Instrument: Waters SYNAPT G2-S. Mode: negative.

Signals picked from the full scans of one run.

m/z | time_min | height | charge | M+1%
480.847 | 3.80 | 2.3e2 | - | -
159.894 | 3.80 | 2.2e2 | - | -
519.875 | 3.80 | 2.2e2 | - | -
718.851 | 3.81 | 3.4e2 | - | -
268.867 | 3.81 | 3.3e2 | - | -
358.935 | 3.81 | 3.2e2 | - | -
324.862 | 3.81 | 2.8e2 | - | -
489.799 | 3.81 | 2.8e2 | - | -
286.968 | 3.81 | 2.4e2 | - | -
447.842 | 3.81 | 2.3e2 | - | -
580.840 | 3.83 | 5.3e2 | - | -
792.855 | 3.83 | 3.7e2 | - | -
526.867 | 3.83 | 3.3e2 | - | -
290.885 | 3.83 | 3.2e2 | - | -
132.928 | 3.83 | 2.3e2 | - | -
214.911 | 3.83 | 2.2e2 | - | -
468.856 | 3.83 | 2.1e2 | - | -
232.924 | 3.85 | 5.8e2 | - | -
754.801 | 3.85 | 4.1e2 | - | -
514.856 | 3.85 | 2.5e2 | - | -
458.889 | 3.85 | 2.4e2 | - | -
597.775 | 3.85 | 2.3e2 | - | -
732.821 | 3.85 | 1.8e2 | - | -
254.906 | 3.88 | 3.9e2 | - | -
419.237 | 3.88 | 3.4e2 | - | -
796.834 | 3.88 | 3.1e2 | - | -
588.854 | 3.88 | 2.6e2 | - | -
494.913 | 3.88 | 2.3e2 | - | -
556.855 | 3.88 | 2.1e2 | - | -
716.816 | 3.88 | 2.1e2 | - | -
628.778 | 3.88 | 2.0e2 | - | -
452.863 | 3.88 | 2.0e2 | - | -
440.895 | 3.88 | 1.8e2 | - | -
646.854 | 3.89 | 3.6e2 | - | -
536.840 | 3.89 | 3.4e2 | - | -
557.791 | 3.89 | 3.4e2 | 1 | 53
170.944 | 3.89 | 3.3e2 | - | -
488.891 | 3.89 | 2.5e2 | - | -
291.882 | 3.89 | 2.5e2 | - | -
362.850 | 3.89 | 2.4e2 | - | -
692.831 | 3.89 | 2.3e2 | - | -
598.851 | 3.89 | 2.1e2 | - | -
587.856 | 3.89 | 1.9e2 | - | -
788.731 | 3.89 | 1.6e2 | - | -
317.950 | 3.91 | 5.4e2 | - | -
379.920 | 3.91 | 3.8e2 | - | -
216.945 | 3.91 | 3.4e2 | - | -
322.864 | 3.91 | 2.5e2 | - | -
602.854 | 3.91 | 2.5e2 | - | -
244.885 | 3.93 | 7.2e2 | - | -
502.901 | 3.93 | 4.4e2 | - | -
256.909 | 3.93 | 4.0e2 | - | -
644.847 | 3.93 | 3.3e2 | - | -
702.781 | 3.93 | 3.0e2 | - | -
764.802 | 3.93 | 2.2e2 | - | -
592.834 | 3.93 | 2.1e2 | - | -
497.821 | 3.93 | 1.9e2 | - | -
99.926 | 3.93 | 1.4e2 | - | -
452.879 | 3.95 | 3.8e2 | - | -
243.947 | 3.95 | 3.6e2 | - | -
446.871 | 3.95 | 2.5e2 | - | -
564.872 | 3.95 | 2.4e2 | - | -
292.891 | 3.95 | 2.3e2 | - | -
468.893 | 3.95 | 2.3e2 | - | -
354.923 | 3.95 | 2.1e2 | - | -
227.883 | 3.95 | 1.3e2 | - | -
385.190 | 3.96 | 3.9e2 | - | -
686.814 | 3.96 | 3.8e2 | - | -
634.799 | 3.96 | 3.0e2 | - | -
318.953 | 3.96 | 2.9e2 | - | -
354.895 | 3.96 | 2.9e2 | - | -
447.907 | 3.96 | 2.7e2 | - | -
245.892 | 3.96 | 2.3e2 | - | -
864.820 | 3.96 | 2.2e2 | - | -
166.866 | 3.96 | 1.2e2 | - | -
300.902 | 3.98 | 3.9e2 | - | -
290.889 | 3.98 | 3.6e2 | - | -
459.194 | 3.98 | 3.5e2 | - | -
712.829 | 3.98 | 3.4e2 | - | -
496.884 | 3.98 | 3.1e2 | - | -
738.794 | 3.98 | 3.1e2 | - | -
565.803 | 3.98 | 2.7e2 | - | -
166.925 | 3.98 | 2.3e2 | - | -
533.831 | 3.98 | 2.0e2 | - | -
430.843 | 3.98 | 1.9e2 | - | -
132.868 | 3.98 | 1.8e2 | - | -
746.770 | 3.98 | 1.4e2 | - | -
238.871 | 4.00 | 3.7e2 | - | -
211.907 | 4.00 | 3.6e2 | - | -
417.842 | 4.00 | 3.1e2 | - | -
566.813 | 4.00 | 3.1e2 | - | -
400.866 | 4.00 | 2.0e2 | - | -
384.873 | 4.00 | 2.0e2 | - | -
710.784 | 4.00 | 1.5e2 | - | -
529.789 | 4.01 | 5.2e2 | - | -
308.891 | 4.01 | 4.0e2 | - | -
498.825 | 4.01 | 3.4e2 | - | -
520.864 | 4.01 | 3.2e2 | - | -
250.964 | 4.01 | 3.0e2 | - | -
610.806 | 4.01 | 2.4e2 | - | -
416.893 | 4.03 | 4.1e2 | - | -
520.854 | 4.03 | 3.9e2 | - | -
167.918 | 4.03 | 3.7e2 | - | -
340.869 | 4.03 | 3.4e2 | - | -
475.836 | 4.03 | 3.3e2 | - | -
822.781 | 4.03 | 2.4e2 | - | -
392.848 | 4.03 | 2.1e2 | - | -
341.862 | 4.03 | 1.8e2 | - | -
232.915 | 4.06 | 4.0e2 | - | -
578.867 | 4.06 | 3.7e2 | - | -
482.853 | 4.06 | 3.4e2 | - | -
526.860 | 4.06 | 3.1e2 | - | -
536.880 | 4.06 | 2.4e2 | - | -
796.827 | 4.06 | 1.8e2 | - | -
654.841 | 4.08 | 7.5e2 | - | -
222.961 | 4.08 | 4.8e2 | - | -
494.910 | 4.08 | 3.7e2 | - | -
344.873 | 4.08 | 2.1e2 | - | -
748.788 | 4.08 | 2.0e2 | - | -
538.839 | 4.08 | 1.7e2 | - | -
608.804 | 4.08 | 1.6e2 | - | -
360.973 | 4.09 | 3.1e2 | - | -
120.937 | 4.09 | 2.1e2 | - | -
784.806 | 4.09 | 2.1e2 | - | -
117.929 | 4.09 | 1.3e2 | - | -
208.961 | 4.11 | 4.8e2 | - | -
508.874 | 4.11 | 4.6e2 | - | -
738.805 | 4.11 | 2.9e2 | - | -
496.888 | 4.11 | 2.7e2 | - | -
385.873 | 4.11 | 2.6e2 | - | -
760.756 | 4.11 | 2.5e2 | - | -
692.832 | 4.11 | 2.0e2 | - | -
349.852 | 4.11 | 1.8e2 | - | -
261.889 | 4.11 | 1.8e2 | - | -
770.765 | 4.11 | 1.6e2 | - | -
250.967 | 4.11 | 1.6e2 | - | -
166.911 | 4.13 | 7.9e2 | - | -
728.845 | 4.13 | 4.4e2 | - | -
332.879 | 4.13 | 3.1e2 | - | -
562.896 | 4.13 | 2.9e2 | - | -
555.212 | 4.13 | 2.6e2 | - | -
542.820 | 4.13 | 1.8e2 | - | -
175.959 | 4.15 | 6.7e2 | - | -
660.857 | 4.15 | 6.0e2 | - | -
602.862 | 4.15 | 3.8e2 | - | -
162.956 | 4.15 | 3.6e2 | - | -
376.878 | 4.15 | 3.3e2 | - | -
292.889 | 4.15 | 2.2e2 | - | -
552.866 | 4.15 | 1.8e2 | - | -
478.842 | 4.15 | 1.7e2 | - | -
238.870 | 4.16 | 3.7e2 | - | -
156.895 | 4.16 | 3.0e2 | - | -
230.957 | 4.16 | 2.2e2 | - | -
860.840 | 4.16 | 1.9e2 | - | -
460.873 | 4.18 | 5.6e2 | - | -
388.911 | 4.18 | 4.9e2 | - | -
159.893 | 4.18 | 2.7e2 | - | -
497.817 | 4.18 | 2.7e2 | - | -
546.832 | 4.18 | 2.2e2 | - | -
397.867 | 4.18 | 2.1e2 | - | -
438.874 | 4.18 | 1.9e2 | - | -
566.808 | 4.20 | 3.4e2 | - | -
502.907 | 4.20 | 3.3e2 | - | -
604.869 | 4.20 | 3.1e2 | - | -
465.847 | 4.20 | 2.7e2 | - | -
604.827 | 4.20 | 2.2e2 | - | -
608.838 | 4.20 | 2.1e2 | - | -
718.752 | 4.20 | 1.3e2 | - | -
244.887 | 4.21 | 6.7e2 | - | -
580.833 | 4.21 | 4.2e2 | - | -
390.888 | 4.21 | 3.4e2 | - | -
214.913 | 4.21 | 3.3e2 | - | -
145.930 | 4.21 | 2.4e2 | - | -
252.937 | 4.21 | 2.3e2 | - | -
490.802 | 4.21 | 2.2e2 | - | -
329.871 | 4.21 | 1.6e2 | - | -
452.863 | 4.21 | 1.3e2 | - | -
654.846 | 4.24 | 5.9e2 | - | -
420.905 | 4.24 | 4.1e2 | - | -
390.901 | 4.24 | 3.5e2 | - | -
664.832 | 4.24 | 3.2e2 | - | -
89.025 | 4.24 | 2.8e2 | - | -
744.779 | 4.24 | 2.4e2 | - | -
484.883 | 4.24 | 2.3e2 | - | -
533.831 | 4.24 | 1.7e2 | - | -
444.866 | 4.26 | 4.6e2 | - | -
589.895 | 4.26 | 2.9e2 | - | -
367.862 | 4.26 | 2.4e2 | - | -
468.893 | 4.26 | 2.1e2 | - | -
132.868 | 4.26 | 1.7e2 | - | -
290.948 | 4.28 | 7.0e2 | - | -
716.813 | 4.28 | 2.5e2 | - | -
557.790 | 4.28 | 2.5e2 | - | -
508.842 | 4.28 | 2.4e2 | - | -
311.934 | 4.28 | 2.3e2 | - | -
663.159 | 4.28 | 2.1e2 | - | -
796.836 | 4.28 | 2.1e2 | - | -
134.960 | 4.28 | 1.5e2 | - | -
491.803 | 4.28 | 1.3e2 | - | -
514.857 | 4.29 | 2.6e2 | - | -
784.779 | 4.29 | 2.4e2 | - | -
594.849 | 4.29 | 1.8e2 | - | -
326.902 | 4.31 | 3.7e2 | - | -
528.823 | 4.31 | 3.2e2 | - | -
244.881 | 4.31 | 2.9e2 | - | -
430.843 | 4.31 | 2.2e2 | - | -
330.840 | 4.31 | 2.2e2 | - | -
186.930 | 4.33 | 7.6e2 | - | -
444.864 | 4.33 | 6.3e2 | - | -
292.986 | 4.33 | 5.2e2 | - | -
234.872 | 4.33 | 4.5e2 | - | -
396.890 | 4.33 | 3.4e2 | - | -
596.811 | 4.33 | 3.2e2 | - | -
544.826 | 4.33 | 2.0e2 | - | -
786.837 | 4.33 | 1.9e2 | - | -
864.822 | 4.33 | 1.8e2 | - | -
354.894 | 4.33 | 1.5e2 | - | -
274.884 | 4.35 | 4.7e2 | - | -
570.878 | 4.35 | 2.4e2 | - | -
556.879 | 4.35 | 2.4e2 | - | -
317.880 | 4.35 | 1.7e2 | - | -
528.856 | 4.36 | 5.7e2 | - | -
176.930 | 4.36 | 4.2e2 | - | -
146.939 | 4.36 | 3.8e2 | - | -
496.887 | 4.36 | 3.5e2 | - | -
555.213 | 4.36 | 2.8e2 | - | -
134.865 | 4.36 | 2.7e2 | - | -
488.893 | 4.38 | 3.6e2 | - | -
358.874 | 4.38 | 3.3e2 | - | -
692.828 | 4.38 | 3.0e2 | - | -
512.877 | 4.38 | 2.9e2 | - | -
684.810 | 4.38 | 2.6e2 | - | -
318.953 | 4.38 | 2.1e2 | - | -
646.846 | 4.38 | 1.3e2 | - | -
624.844 | 4.40 | 3.4e2 | - | -
748.779 | 4.40 | 3.0e2 | - | -
120.938 | 4.40 | 2.6e2 | - | -
341.866 | 4.40 | 2.0e2 | - | -
502.891 | 4.40 | 1.9e2 | - | -
594.837 | 4.40 | 1.9e2 | - | -
790.816 | 4.43 | 3.7e2 | - | -
570.892 | 4.43 | 2.5e2 | - | -
447.907 | 4.43 | 2.1e2 | - | -
444.889 | 4.44 | 3.6e2 | - | -
324.223 | 4.44 | 2.8e2 | - | -
776.785 | 4.44 | 2.4e2 | - | -
276.947 | 4.44 | 2.1e2 | - | -
490.899 | 4.44 | 1.5e2 | - | -
256.910 | 4.46 | 4.5e2 | - | -
258.916 | 4.46 | 3.9e2 | - | -
458.876 | 4.46 | 3.7e2 | - | -
434.905 | 4.46 | 3.5e2 | - | -
475.836 | 4.46 | 2.8e2 | - | -
408.854 | 4.46 | 2.6e2 | - | -
320.885 | 4.46 | 2.4e2 | - | -
644.852 | 4.46 | 2.4e2 | - | -
476.832 | 4.46 | 2.4e2 | - | -
250.963 | 4.46 | 2.4e2 | - | -
262.853 | 4.46 | 2.3e2 | - | -
160.976 | 4.46 | 1.8e2 | - | -
150.938 | 4.48 | 3.5e2 | - | -
292.892 | 4.48 | 2.4e2 | - | -
480.849 | 4.48 | 2.2e2 | - | -
164.895 | 4.48 | 2.0e2 | - | -
739.791 | 4.48 | 1.5e2 | - | -
442.893 | 4.49 | 5.7e2 | - | -
160.923 | 4.49 | 3.4e2 | - | -
181.977 | 4.49 | 3.4e2 | - | -
376.877 | 4.49 | 3.2e2 | - | -
136.935 | 4.49 | 2.9e2 | - | -
874.770 | 4.49 | 2.7e2 | - | -
468.897 | 4.49 | 2.6e2 | - | -
324.862 | 4.49 | 2.5e2 | - | -
391.205 | 4.49 | 2.1e2 | - | -
822.788 | 4.49 | 2.1e2 | - | -
754.777 | 4.49 | 1.8e2 | - | -
230.954 | 4.49 | 1.7e2 | - | -
686.778 | 4.49 | 1.6e2 | - | -
224.999 | 4.51 | 3.9e2 | - | -
340.866 | 4.51 | 3.6e2 | - | -
760.813 | 4.51 | 3.2e2 | - | -
332.877 | 4.51 | 3.1e2 | - | -
134.866 | 4.51 | 2.6e2 | - | -
458.858 | 4.51 | 2.1e2 | - | -
379.918 | 4.53 | 3.0e2 | - | -
354.925 | 4.53 | 2.3e2 | - | -
252.936 | 4.53 | 2.2e2 | - | -
384.873 | 4.53 | 2.0e2 | - | -
662.839 | 4.53 | 2.0e2 | - | -
744.799 | 4.53 | 1.8e2 | - | -
388.837 | 4.55 | 3.3e2 | - | -
245.895 | 4.55 | 2.9e2 | - | -
320.925 | 4.55 | 2.9e2 | - | -
440.853 | 4.55 | 2.8e2 | - | -
664.795 | 4.55 | 2.7e2 | - | -
536.881 | 4.55 | 2.5e2 | - | -
650.864 | 4.56 | 7.0e2 | - | -
272.882 | 4.56 | 4.9e2 | - | -
162.968 | 4.56 | 4.4e2 | - | -
132.928 | 4.56 | 2.9e2 | - | -
596.810 | 4.56 | 2.6e2 | - | -
290.892 | 4.56 | 2.3e2 | - | -
226.966 | 4.56 | 2.2e2 | - | -
828.803 | 4.56 | 1.7e2 | - | -
297.900 | 4.56 | 1.5e2 | - | -
436.878 | 4.58 | 2.9e2 | - | -
132.868 | 4.58 | 2.7e2 | - | -
612.812 | 4.58 | 2.6e2 | - | -
344.874 | 4.58 | 2.5e2 | - | -
322.859 | 4.58 | 2.2e2 | - | -
279.855 | 4.58 | 2.1e2 | - | -
380.919 | 4.58 | 1.7e2 | - | -
746.787 | 4.58 | 1.5e2 | - | -
281.951 | 4.61 | 3.6e2 | - | -
216.945 | 4.61 | 3.6e2 | - | -
458.882 | 4.61 | 3.4e2 | - | -
166.925 | 4.61 | 2.6e2 | - | -
844.764 | 4.61 | 2.3e2 | - | -
482.848 | 4.61 | 1.7e2 | - | -
192.929 | 4.61 | 1.5e2 | - | -
134.007 | 4.63 | 4.3e2 | - | -
421.809 | 4.63 | 2.9e2 | - | -
566.815 | 4.63 | 2.8e2 | - | -
670.845 | 4.63 | 2.7e2 | - | -
322.893 | 4.63 | 2.6e2 | - | -
412.861 | 4.63 | 2.3e2 | - | -
764.748 | 4.63 | 1.5e2 | - | -
178.933 | 4.64 | 7.3e2 | - | -
322.909 | 4.64 | 6.7e2 | - | -
722.824 | 4.64 | 4.8e2 | - | -
121.030 | 4.64 | 4.6e2 | - | -
372.900 | 4.64 | 4.2e2 | - | -
550.840 | 4.64 | 4.1e2 | - | -
822.782 | 4.64 | 3.3e2 | - | -
515.894 | 4.64 | 2.8e2 | - | -
180.913 | 4.64 | 2.3e2 | - | -
344.935 | 4.64 | 1.8e2 | - | -
329.874 | 4.66 | 2.0e2 | - | -
392.885 | 4.68 | 6.0e2 | - | -
390.894 | 4.68 | 5.0e2 | - | -
281.249 | 4.68 | 2.9e2 | - | -
754.801 | 4.68 | 2.7e2 | - | -
290.885 | 4.70 | 2.7e2 | - | -
303.849 | 4.70 | 2.3e2 | - | -
624.867 | 4.70 | 1.6e2 | - | -
186.990 | 4.71 | 6.5e2 | - | -
254.927 | 4.71 | 5.3e2 | - | -
451.882 | 4.71 | 3.0e2 | - | -
206.898 | 4.71 | 2.6e2 | - | -
786.839 | 4.71 | 2.5e2 | - | -
268.868 | 4.71 | 2.4e2 | - | -
350.886 | 4.71 | 2.4e2 | - | -
514.857 | 4.71 | 1.9e2 | - | -
436.874 | 4.71 | 1.9e2 | - | -
816.763 | 4.71 | 1.3e2 | - | -
398.901 | 4.73 | 5.1e2 | - | -
322.904 | 4.73 | 4.8e2 | - | -
465.847 | 4.73 | 3.0e2 | - | -
644.848 | 4.73 | 2.8e2 | - | -
626.873 | 4.73 | 2.6e2 | - | -
489.799 | 4.73 | 2.4e2 | - | -
280.966 | 4.73 | 2.4e2 | - | -
630.883 | 4.73 | 2.2e2 | - | -
718.852 | 4.75 | 4.1e2 | - | -
444.891 | 4.75 | 3.2e2 | - | -
212.979 | 4.75 | 2.4e2 | - | -
588.846 | 4.75 | 2.4e2 | - | -
508.838 | 4.75 | 1.9e2 | - | -
838.748 | 4.75 | 1.7e2 | - | -
702.780 | 4.76 | 3.5e2 | - | -
604.868 | 4.76 | 2.9e2 | - | -
634.798 | 4.76 | 2.8e2 | - | -
770.775 | 4.76 | 2.4e2 | - | -
558.886 | 4.76 | 2.1e2 | - | -
356.901 | 4.76 | 2.1e2 | - | -
620.855 | 4.76 | 1.8e2 | - | -
822.793 | 4.76 | 1.7e2 | - | -
159.894 | 4.79 | 3.5e2 | - | -
279.856 | 4.79 | 2.8e2 | - | -
580.863 | 4.79 | 2.4e2 | - | -
417.843 | 4.79 | 2.3e2 | - | -
376.885 | 4.79 | 2.0e2 | - | -
530.861 | 4.79 | 2.0e2 | - | -
194.925 | 4.79 | 2.0e2 | - | -
562.897 | 4.81 | 3.7e2 | - | -
536.881 | 4.81 | 3.4e2 | - | -
497.818 | 4.81 | 3.0e2 | - | -
322.863 | 4.81 | 2.7e2 | - | -
536.842 | 4.81 | 2.3e2 | - | -
226.967 | 4.81 | 2.1e2 | - | -
211.908 | 4.81 | 1.9e2 | - | -
664.803 | 4.81 | 1.8e2 | - | -
398.867 | 4.83 | 8.0e2 | - | -
724.868 | 4.83 | 6.7e2 | - | -
274.884 | 4.83 | 5.0e2 | - | -
602.826 | 4.83 | 4.6e2 | - | -
342.871 | 4.83 | 4.2e2 | - | -
324.895 | 4.83 | 2.5e2 | - | -
684.806 | 4.83 | 2.3e2 | - | -
129.977 | 4.83 | 2.0e2 | - | -
